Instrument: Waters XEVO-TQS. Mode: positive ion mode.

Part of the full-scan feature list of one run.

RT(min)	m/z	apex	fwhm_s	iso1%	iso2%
1.56	459.775	4.6e7	6	-	-
1.56	485.764	4.5e7	7	-	-
1.58	388.080	3.5e7	5	-	-
1.58	388.272	3.4e7	9	-	-
1.58	388.208	3.2e7	5	-	-
1.58	326.433	3.1e7	13	-	-
1.58	388.336	3.1e7	5	-	-
1.60	362.666	5.6e7	10	-	-
1.60	359.594	4.4e7	6	-	-
1.60	388.144	3.4e7	6	-	-
1.60	362.730	3.1e7	6	-	-
1.60	334.756	2.8e7	6	-	-
1.62	240.074	5.9e7	22	-	-
1.62	240.202	5.5e7	24	-	-
1.62	240.010	5.4e7	14	-	-
1.62	239.882	5.2e7	14	-	-
1.62	305.628	5.2e7	26	-	-
1.62	240.330	5.1e7	29	-	-
1.62	240.394	5.0e7	13	-	-
1.62	239.946	4.7e7	14	-	-
1.62	240.458	4.6e7	11	-	-
1.62	240.522	4.2e7	6	-	-
1.62	239.818	4.0e7	8	-	-
1.62	239.754	3.0e7	5	-	-
1.73	714.342	2.5e7	6	-	-
1.75	751.466	4.2e7	30	-	-
1.75	408.949	4.0e7	40	-	-
1.75	752.106	3.2e7	21	-	-
1.77	409.269	3.7e7	50	-	-
1.77	327.330	3.6e7	136	-	-
1.77	409.333	3.6e7	59	-	-
1.77	831.666	3.5e7	72	-	-
1.77	832.946	3.3e7	18	-	-
1.77	831.602	3.3e7	39	-	-
1.77	833.074	3.3e7	26	-	-
1.77	832.754	3.3e7	41	-	-
1.77	757.419	2.9e7	9	-	-
1.77	833.906	2.8e7	15	-	-
1.77	833.714	2.6e7	11	-	-
1.79	751.530	4.1e7	29	-	-
1.79	694.500	4.0e7	141	-	-
1.79	751.658	3.9e7	26	-	-
1.79	751.594	3.7e7	26	-	-
1.79	752.170	3.5e7	16	-	-
1.79	409.397	3.4e7	17	-	-
1.79	832.562	3.3e7	15	-	-
1.79	833.010	3.3e7	18	-	-
1.79	694.692	2.9e7	13	-	-
1.79	833.842	2.7e7	13	-	-
1.79	760.427	2.5e7	6	-	-
1.81	737.449	4.7e7	38	-	-
1.81	759.339	3.7e7	171	-	-
1.81	694.564	3.5e7	31	-	-
1.81	832.882	3.2e7	19	-	-
1.81	833.138	3.1e7	9	-	-
1.83	737.833	5.7e7	30	-	-
1.83	737.897	5.7e7	24	-	-
1.83	738.025	5.3e7	22	-	-
1.83	737.705	5.1e7	29	-	-
1.83	737.961	5.1e7	25	-	-
1.83	737.769	5.1e7	31	-	-
1.83	737.577	5.1e7	29	-	-
1.83	738.089	5.0e7	27	-	-
1.83	738.153	4.8e7	10	-	-
1.83	737.641	4.8e7	29	-	-
1.83	737.513	4.6e7	31	-	-
1.83	738.217	4.3e7	11	-	-
1.83	738.281	4.0e7	9	-	-
1.83	832.050	3.6e7	129	-	-
1.83	712.486	3.5e7	55	-	-
1.83	832.242	3.3e7	34	-	-
1.83	738.345	3.2e7	7	-	-
1.83	612.313	3.0e7	11	-	-
1.83	694.756	3.0e7	14	-	-
1.83	833.522	2.8e7	11	-	-
1.85	751.914	3.5e7	26	-	-
1.85	832.818	3.3e7	47	-	-
1.85	535.885	3.1e7	30	-	-
1.85	832.306	3.1e7	13	-	-
1.85	694.820	3.0e7	10	-	-
1.85	831.538	3.0e7	14	-	-
1.85	712.550	2.9e7	15	-	-
1.85	833.970	2.8e7	10	-	-
1.85	694.884	2.6e7	13	-	-
1.87	737.385	4.8e7	46	-	-
1.87	737.321	4.7e7	91	-	-
1.87	751.402	4.4e7	30	-	-
1.87	736.488	4.3e7	39	-	-
1.87	409.205	4.2e7	202	-	-
1.87	408.885	4.0e7	50	-	-
1.87	751.850	3.8e7	30	-	-
1.87	751.722	3.7e7	27	-	-
1.87	752.042	3.5e7	27	-	-
1.87	408.821	3.5e7	39	-	-
1.87	750.442	3.3e7	14	-	-
1.87	408.757	3.2e7	18	-	-
1.87	760.299	3.0e7	14	-	-
1.89	751.338	4.7e7	32	-	-
1.89	750.506	4.7e7	37	-	-
1.89	751.786	3.6e7	26	-	-
1.89	751.978	3.5e7	27	-	-
1.89	536.013	2.9e7	19	-	-
1.90	832.434	3.1e7	17	-	-
1.90	535.949	3.1e7	46	-	-
1.90	535.821	3.0e7	11	-	-
1.94	686.371	3.4e7	29	-	-
1.96	832.498	3.3e7	24	-	-
1.96	832.626	3.0e7	32	-	-
1.98	686.435	3.2e7	27	-	-
1.98	760.235	3.2e7	34	-	-
2.00	750.442	2.9e7	8	-	-
2.04	716.070	4.8e7	126	-	-
2.04	459.711	3.9e7	460	-	-
2.04	457.727	3.8e7	15	-	-
2.04	408.757	3.2e7	11	-	-
2.04	536.141	3.0e7	29	-	-
2.06	716.006	4.9e7	127	-	-
2.06	716.134	4.6e7	123	-	-
2.06	716.262	3.5e7	106	-	-
2.06	612.313	2.9e7	13	-	-
2.08	734.184	3.5e7	86	-	-
2.08	832.690	3.3e7	30	-	-
2.08	832.882	3.0e7	8	-	-
2.08	832.562	3.0e7	13	-	-
2.09	715.814	5.3e7	126	-	-
2.09	716.198	4.1e7	122	-	-
2.09	409.397	3.1e7	11	-	-
2.09	832.434	3.1e7	13	-	-
2.11	832.114	3.6e7	61	-	-
2.11	487.621	3.5e7	15	-	-
2.11	833.010	2.9e7	18	-	-
2.15	832.178	3.4e7	51	-	-
2.19	536.013	2.8e7	9	-	-
2.23	240.266	3.0e7	5	-	-
2.25	714.342	4.4e7	109	-	-
2.27	240.010	3.1e7	31	-	-
2.27	240.202	2.8e7	10	-	-
2.36	408.949	3.2e7	17	-	-
2.36	734.248	3.0e7	18	-	-
2.36	536.077	2.9e7	27	-	-
2.36	716.326	2.9e7	10	-	-
2.36	832.690	2.8e7	9	-	-
2.38	760.235	3.0e7	7	-	-
2.42	408.885	3.0e7	14	-	-
2.42	240.266	2.9e7	9	-	-
2.44	334.692	3.3e7	62	-	-
2.44	305.628	3.3e7	59	-	-
2.49	832.498	2.8e7	10	-	-
2.51	457.727	3.1e7	14	-	-
2.51	612.313	3.0e7	22	-	-
2.51	487.621	3.0e7	17	-	-
2.51	751.338	2.8e7	13	-	-
2.53	240.202	3.1e7	8	-	-
2.53	833.010	2.7e7	17	-	-
2.59	535.821	2.9e7	11	-	-
2.61	831.602	2.9e7	21	-	-
2.61	760.235	2.9e7	8	-	-
2.61	832.946	2.8e7	8	-	-
2.67	750.570	3.5e7	33	-	-
2.70	751.274	3.1e7	15	-	-
2.70	832.242	2.8e7	18	-	-
2.74	832.754	2.9e7	24	-	-
2.74	535.885	2.7e7	9	-	-
2.76	734.248	3.0e7	7	-	-
2.78	536.013	3.0e7	31	-	-
2.80	716.326	3.1e7	14	-	-
2.91	240.266	2.9e7	6	-	-
2.93	694.564	2.9e7	10	-	-
2.97	712.486	3.1e7	24	-	-
2.97	832.818	2.9e7	17	-	-
2.97	240.074	2.9e7	14	-	-
2.97	833.074	2.8e7	11	-	-
2.99	536.013	2.9e7	17	-	-
2.99	240.202	2.7e7	9	-	-
3.01	832.178	3.2e7	33	-	-
3.05	686.435	3.0e7	14	-	-
3.07	832.946	2.9e7	16	-	-
3.12	750.570	3.3e7	17	-	-
3.12	535.949	2.9e7	16	-	-
3.20	737.321	2.9e7	11	-	-
3.24	832.690	2.8e7	8	-	-
3.28	832.946	3.0e7	25	-	-
3.37	832.626	3.0e7	26	-	-
3.39	240.138	3.0e7	13	-	-
3.41	240.266	3.0e7	11	-	-
3.41	831.602	2.9e7	30	-	-
3.43	240.202	3.0e7	13	-	-
3.43	240.074	2.9e7	18	-	-
3.43	716.326	2.7e7	8	-	-
3.45	362.666	2.8e7	5	-	-
3.52	712.486	3.3e7	35	-	-
3.64	326.433	3.2e7	8	-	-
3.66	409.333	3.5e7	78	-	-
3.66	240.138	2.8e7	9	-	-
3.71	409.077	3.8e7	141	-	-
3.73	832.690	3.3e7	18	-	-
3.77	409.013	4.4e7	137	-	-
3.77	408.949	3.9e7	70	-	-
3.77	409.269	3.8e7	96	-	-
3.77	408.821	3.5e7	66	-	-
